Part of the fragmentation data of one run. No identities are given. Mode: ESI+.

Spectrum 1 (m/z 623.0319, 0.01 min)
(204.9690; 9)|(289.9418; 11)|(290.9264; 10)|(309.9545; 9)|(311.9530; 9)|(334.9514; 9)|(351.9539; 10)|(373.9645; 14)|(393.9694; 21)|(395.9648; 13)|(413.9725; 21)|(415.9750; 10)|(455.9903; 22)|(457.9748; 11)|(458.0925; 10)|(475.9895; 31)|(477.9861; 26)|(520.0044; 14)|(540.0059; 73)|(541.0075; 31)|(558.0152; 24)|(623.0313; 100)

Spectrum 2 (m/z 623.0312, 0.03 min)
(186.9974; 11)|(204.9756; 10)|(206.9783; 10)|(287.9469; 11)|(289.9377; 15)|(308.9534; 10)|(329.9540; 16)|(352.9365; 11)|(393.9684; 40)|(411.9834; 16)|(413.9781; 16)|(415.9719; 14)|(416.9516; 11)|(455.9861; 39)|(474.7533; 11)|(475.9941; 12)|(476.9858; 10)|(477.9931; 46)|(540.0066; 76)|(541.0088; 19)|(558.0104; 31)|(623.0274; 100)

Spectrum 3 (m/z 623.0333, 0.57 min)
(81.0325; 9)|(125.9949; 10)|(213.0131; 8)|(247.9280; 10)|(287.9415; 10)|(289.9436; 11)|(291.9384; 15)|(331.9537; 8)|(351.9589; 10)|(352.9443; 8)|(393.9661; 18)|(411.9791; 8)|(413.9812; 9)|(415.9733; 16)|(467.4748; 11)|(475.9970; 22)|(477.9888; 40)|(540.0038; 100)|(541.0059; 20)|(558.0159; 31)|(559.0146; 13)|(623.0330; 98)

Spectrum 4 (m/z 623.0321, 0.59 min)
(125.9916; 18)|(267.1901; 12)|(268.9248; 12)|(274.9308; 20)|(289.9456; 25)|(291.9388; 20)|(349.9598; 18)|(351.9580; 18)|(353.9527; 15)|(373.9673; 12)|(393.9726; 43)|(413.9791; 15)|(415.9731; 28)|(455.9894; 29)|(475.9959; 40)|(477.9887; 28)|(478.9807; 23)|(540.0074; 100)|(541.0096; 30)|(558.0169; 43)|(621.1686; 15)|(623.0322; 91)

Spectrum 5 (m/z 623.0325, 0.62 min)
(223.2113; 12)|(234.0825; 11)|(247.9248; 12)|(289.9463; 11)|(301.1469; 11)|(351.9634; 11)|(353.9522; 11)|(393.9701; 25)|(411.9872; 14)|(413.9749; 19)|(415.9702; 22)|(433.9923; 11)|(455.9913; 19)|(457.9784; 16)|(475.9961; 22)|(477.9902; 58)|(540.0060; 89)|(541.0063; 17)|(542.0377; 12)|(558.0176; 33)|(602.0180; 15)|(623.0321; 100)

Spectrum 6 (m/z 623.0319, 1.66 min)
(125.9908; 19)|(248.9210; 9)|(285.9524; 10)|(307.9599; 8)|(311.9471; 12)|(332.9344; 11)|(353.9628; 8)|(393.9692; 16)|(398.9584; 9)|(413.9757; 9)|(415.9776; 9)|(436.9710; 8)|(455.9873; 13)|(457.9813; 10)|(475.9891; 37)|(477.9884; 35)|(540.0073; 61)|(540.0738; 10)|(541.0101; 18)|(558.0188; 16)|(563.0258; 8)|(623.0319; 100)

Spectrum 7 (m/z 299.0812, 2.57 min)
(97.0266; 10)|(110.0587; 9)|(114.1034; 14)|(136.0623; 100)|(137.0618; 16)|(138.0737; 14)|(156.0560; 11)|(187.1116; 13)|(187.1632; 15)|(188.1097; 15)|(191.1850; 9)|(207.8772; 10)|(218.0911; 10)|(221.1072; 13)|(225.9727; 15)|(247.2365; 10)|(257.2472; 7)|(274.9694; 7)|(276.1639; 7)|(276.2763; 19)|(289.0555; 10)|(289.1063; 12)

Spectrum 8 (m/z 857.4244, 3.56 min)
(111.9395; 12)|(227.1017; 34)|(287.0952; 15)|(298.1761; 19)|(304.1067; 24)|(305.1162; 15)|(326.1701; 71)|(327.1722; 37)|(345.1783; 14)|(399.1869; 16)|(417.2010; 18)|(441.2343; 100)|(442.2417; 28)|(443.2368; 12)|(629.2825; 15)|(685.3273; 12)|(714.3704; 16)|(724.3476; 13)|(742.3591; 46)|(742.4434; 13)|(743.3676; 16)|(857.4210; 26)

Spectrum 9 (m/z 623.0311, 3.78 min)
(102.0537; 9)|(151.0092; 9)|(201.1288; 10)|(267.3069; 9)|(283.1111; 9)|(289.8197; 9)|(290.0040; 9)|(320.1252; 8)|(393.9723; 13)|(413.9810; 10)|(415.9776; 12)|(455.9793; 26)|(475.9897; 26)|(477.9907; 25)|(492.9552; 8)|(520.0095; 8)|(539.9965; 48)|(541.0095; 12)|(558.0175; 15)|(559.0253; 10)|(620.3063; 10)|(623.0314; 100)

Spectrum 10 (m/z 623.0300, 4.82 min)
(100.0018; 31)|(161.1352; 29)|(256.9699; 28)|(269.9342; 34)|(274.9308; 31)|(329.9713; 50)|(336.9480; 26)|(351.9627; 38)|(354.8925; 30)|(393.9669; 43)|(395.2006; 24)|(414.9741; 29)|(455.9866; 39)|(475.9995; 30)|(477.9898; 76)|(519.9962; 25)|(540.0081; 85)|(541.0061; 32)|(558.0139; 48)|(559.0310; 27)|(573.7219; 25)|(623.0333; 100)

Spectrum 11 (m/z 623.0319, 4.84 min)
(112.9173; 11)|(125.9886; 12)|(131.0436; 12)|(197.0730; 11)|(204.9641; 11)|(289.9458; 23)|(300.8569; 11)|(323.0641; 12)|(333.9406; 11)|(351.9475; 11)|(353.7286; 11)|(362.7469; 11)|(393.9736; 16)|(395.9710; 13)|(413.9730; 15)|(415.9738; 16)|(416.9522; 11)|(445.8034; 13)|(477.9927; 20)|(540.0085; 42)|(558.0172; 15)|(623.0306; 100)

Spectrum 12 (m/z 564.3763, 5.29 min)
(95.0531; 34)|(147.0030; 25)|(149.0394; 30)|(244.1621; 33)|(276.1636; 40)|(276.8247; 24)|(284.6851; 22)|(290.9509; 22)|(327.9123; 24)|(336.1490; 32)|(350.9151; 25)|(370.9821; 29)|(372.7876; 22)|(375.2326; 22)|(377.0446; 24)|(419.1671; 28)|(446.1768; 23)|(468.9450; 23)|(491.9315; 21)|(535.1400; 24)|(548.3445; 21)|(564.3825; 100)

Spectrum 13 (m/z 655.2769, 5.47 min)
(115.9646; 12)|(130.9800; 12)|(137.0339; 9)|(152.0320; 13)|(159.0902; 9)|(189.1236; 11)|(227.1156; 12)|(254.9979; 11)|(256.0529; 12)|(262.9858; 9)|(273.1134; 9)|(283.1145; 13)|(327.0457; 10)|(351.7873; 14)|(392.9735; 12)|(401.2485; 10)|(414.1645; 9)|(416.5101; 10)|(432.9081; 11)|(446.1730; 14)|(543.5656; 10)|(655.2756; 100)

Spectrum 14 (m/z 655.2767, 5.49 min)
(115.0438; 18)|(227.1336; 10)|(274.1426; 12)|(285.1250; 9)|(343.0618; 9)|(367.2436; 10)|(413.2629; 9)|(434.2575; 9)|(445.7239; 9)|(448.0393; 12)|(449.8167; 13)|(489.2946; 9)|(522.0788; 10)|(537.0138; 12)|(543.0838; 10)|(547.0565; 10)|(557.0373; 9)|(558.6148; 10)|(596.2504; 11)|(614.4783; 10)|(647.5369; 11)|(655.2781; 100)

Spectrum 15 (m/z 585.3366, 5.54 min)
(76.9185; 13)|(115.0374; 26)|(123.1173; 44)|(133.0538; 13)|(141.1175; 13)|(145.0526; 18)|(157.1081; 16)|(159.0654; 15)|(202.1129; 13)|(216.1209; 93)|(217.1280; 18)|(242.1463; 15)|(269.0191; 15)|(301.1604; 15)|(316.1555; 15)|(324.2160; 15)|(371.2194; 100)|(397.2527; 15)|(511.2212; 15)|(515.2833; 14)|(583.2691; 20)|(585.3331; 19)

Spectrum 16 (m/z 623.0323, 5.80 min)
(152.1963; 18)|(209.0828; 19)|(282.2775; 73)|(283.2799; 17)|(284.2863; 17)|(297.2131; 19)|(309.9622; 17)|(329.9647; 16)|(349.9605; 28)|(377.0525; 19)|(393.9700; 20)|(413.9807; 23)|(455.9716; 24)|(457.9831; 22)|(475.9891; 21)|(477.9836; 27)|(478.7200; 17)|(540.0056; 86)|(558.0124; 41)|(559.0200; 18)|(621.4101; 20)|(623.0300; 100)

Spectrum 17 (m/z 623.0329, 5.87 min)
(125.9916; 24)|(230.0097; 14)|(253.2709; 15)|(257.1069; 15)|(258.1822; 14)|(331.9529; 36)|(333.9516; 20)|(343.2607; 16)|(353.0151; 14)|(393.9655; 30)|(394.2198; 18)|(413.9773; 24)|(415.9738; 19)|(448.1656; 14)|(455.9855; 19)|(457.9839; 18)|(477.9890; 68)|(540.0035; 68)|(541.0101; 24)|(558.0148; 24)|(563.8751; 17)|(623.0329; 100)

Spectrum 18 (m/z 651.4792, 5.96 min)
(319.2228; 6)|(335.2164; 19)|(337.2350; 100)|(337.2937; 3)|(338.2374; 22)|(338.2857; 3)|(339.2398; 3)

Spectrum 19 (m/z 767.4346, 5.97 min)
(80.9484; 8)|(142.9500; 9)|(169.0188; 9)|(259.1733; 7)|(318.1593; 7)|(335.9854; 7)|(337.2357; 11)|(338.2352; 10)|(393.4151; 7)|(410.8983; 7)|(415.1523; 8)|(433.1771; 8)|(434.1872; 7)|(442.1638; 7)|(451.1769; 7)|(453.1882; 100)|(454.1935; 25)|(455.1926; 7)|(457.1952; 7)|(605.3081; 6)|(606.3580; 7)|(627.5262; 7)

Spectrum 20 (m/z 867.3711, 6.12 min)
(91.0554; 6)|(184.0704; 5)|(269.7631; 4)|(301.1950; 5)|(335.0824; 6)|(335.3408; 4)|(339.1775; 4)|(349.1081; 4)|(383.1372; 5)|(393.1864; 4)|(405.9930; 5)|(424.1270; 4)|(436.9045; 4)|(437.1960; 22)|(437.2452; 6)|(438.1910; 8)|(453.1696; 100)|(453.2610; 5)|(454.1718; 44)|(455.1650; 16)|(809.1010; 4)|(847.8394; 6)

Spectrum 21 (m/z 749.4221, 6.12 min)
(111.0704; 6)|(119.0850; 10)|(132.0743; 9)|(140.0663; 6)|(184.0742; 7)|(245.1904; 7)|(254.9663; 6)|(335.2208; 15)|(345.1634; 6)|(371.4000; 6)|(388.1338; 7)|(404.7443; 7)|(409.0750; 6)|(437.1924; 100)|(438.1945; 35)|(439.1985; 10)|(455.1951; 6)|(460.9560; 6)|(500.9808; 7)|(577.5038; 6)|(581.2311; 6)|(629.0159; 7)

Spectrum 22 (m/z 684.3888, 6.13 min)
(127.0402; 7)|(148.0995; 7)|(175.1834; 8)|(263.0826; 9)|(268.1683; 32)|(269.1738; 9)|(270.1387; 8)|(270.1860; 100)|(271.1872; 22)|(272.1616; 7)|(272.1844; 6)|(274.1407; 17)|(283.2806; 7)|(299.3131; 9)|(310.1230; 6)|(328.9178; 8)|(376.2349; 6)|(432.5071; 7)|(437.1936; 44)|(569.9903; 6)|(622.0258; 6)|(681.4460; 6)

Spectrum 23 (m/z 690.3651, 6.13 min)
(131.0028; 13)|(142.9963; 12)|(171.0978; 11)|(185.0751; 14)|(228.1323; 11)|(262.1323; 14)|(274.1431; 27)|(274.1793; 16)|(274.2744; 25)|(275.2746; 12)|(276.0913; 12)|(276.1604; 100)|(277.1666; 27)|(278.1656; 12)|(315.0821; 13)|(437.1920; 73)|(438.1994; 18)|(547.3169; 11)|(551.0529; 11)|(565.0653; 11)|(590.9521; 12)|(631.3113; 11)

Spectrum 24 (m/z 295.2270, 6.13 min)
(77.0406; 15)|(81.0718; 13)|(107.0901; 10)|(121.1044; 10)|(133.0630; 11)|(147.1215; 12)|(159.0671; 40)|(167.1093; 10)|(168.0789; 29)|(172.0779; 26)|(173.0830; 10)|(177.0458; 12)|(184.0761; 100)|(184.1082; 13)|(185.0828; 46)|(186.0960; 10)|(195.0690; 11)|(198.0915; 12)|(199.0622; 10)|(211.0967; 14)|(234.1889; 10)|(282.2857; 11)

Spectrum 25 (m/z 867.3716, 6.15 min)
(86.0963; 12)|(184.0813; 12)|(226.1072; 12)|(240.2601; 16)|(251.1590; 12)|(279.8563; 12)|(352.2238; 13)|(403.2900; 15)|(415.1118; 12)|(437.1898; 15)|(443.0882; 11)|(452.1808; 11)|(453.1682; 100)|(454.1680; 21)|(454.2248; 19)|(455.1681; 31)|(456.1613; 13)|(468.1755; 12)|(501.0743; 12)|(509.1741; 17)|(527.3108; 12)|(603.5635; 12)

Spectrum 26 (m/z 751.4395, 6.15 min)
(102.0639; 8)|(121.0672; 9)|(153.1272; 7)|(159.0928; 9)|(246.1625; 7)|(315.1844; 9)|(316.1027; 8)|(324.2443; 7)|(335.1880; 7)|(335.2238; 8)|(336.2296; 10)|(338.2301; 6)|(354.2039; 10)|(381.2486; 7)|(437.1924; 100)|(438.2015; 27)|(439.2003; 12)|(465.0580; 7)|(490.2010; 8)|(512.2918; 7)|(533.2753; 8)|(733.0441; 8)

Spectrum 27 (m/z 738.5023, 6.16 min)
(119.0872; 13)|(120.9732; 16)|(163.0561; 10)|(164.9322; 14)|(184.0698; 18)|(187.0518; 12)|(277.2354; 12)|(297.1997; 10)|(323.3076; 25)|(339.1922; 10)|(339.2362; 10)|(371.2238; 10)|(372.9225; 10)|(437.1898; 100)|(438.1944; 35)|(449.3742; 10)|(489.1761; 10)|(599.4926; 11)|(607.0701; 10)|(644.0187; 24)|(735.4755; 10)|(738.4999; 41)

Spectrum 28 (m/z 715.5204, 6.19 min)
(53.0410; 11)|(117.0898; 20)|(175.1299; 10)|(184.1324; 11)|(218.8726; 13)|(264.0830; 11)|(265.2472; 11)|(268.9116; 10)|(277.1426; 9)|(282.1888; 10)|(282.2780; 43)|(299.3059; 100)|(300.3102; 47)|(324.1378; 15)|(437.1903; 15)|(438.1809; 11)|(457.2036; 10)|(507.8291; 10)|(543.1718; 11)|(574.9890; 10)|(575.4896; 17)|(576.4914; 12)

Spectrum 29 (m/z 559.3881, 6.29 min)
(83.1142; 9)|(93.0465; 7)|(159.0727; 9)|(168.0614; 7)|(217.2377; 7)|(244.1719; 17)|(260.2562; 7)|(270.1859; 45)|(271.1847; 18)|(272.2009; 100)|(273.0774; 7)|(273.2043; 15)|(274.1445; 10)|(284.1994; 7)|(287.1897; 7)|(288.1960; 85)|(289.2007; 40)|(297.7140; 8)|(325.2831; 7)|(341.0215; 7)|(463.3363; 8)|(526.4575; 7)

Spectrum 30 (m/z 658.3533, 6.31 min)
(95.0862; 17)|(127.0437; 17)|(144.0704; 17)|(155.0073; 15)|(162.0771; 62)|(163.0800; 23)|(164.0806; 15)|(215.9008; 18)|(241.2285; 13)|(247.0542; 17)|(259.0773; 15)|(264.2736; 14)|(270.0374; 15)|(313.2700; 14)|(322.1500; 13)|(325.2731; 100)|(325.3162; 15)|(326.2772; 25)|(326.3128; 17)|(347.3016; 21)|(461.2655; 16)|(463.2720; 13)

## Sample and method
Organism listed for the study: Homo sapiens
Acquired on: maXis
Preparation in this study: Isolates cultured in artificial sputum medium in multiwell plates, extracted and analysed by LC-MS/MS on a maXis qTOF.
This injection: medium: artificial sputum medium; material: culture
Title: CF Strains ASM Media
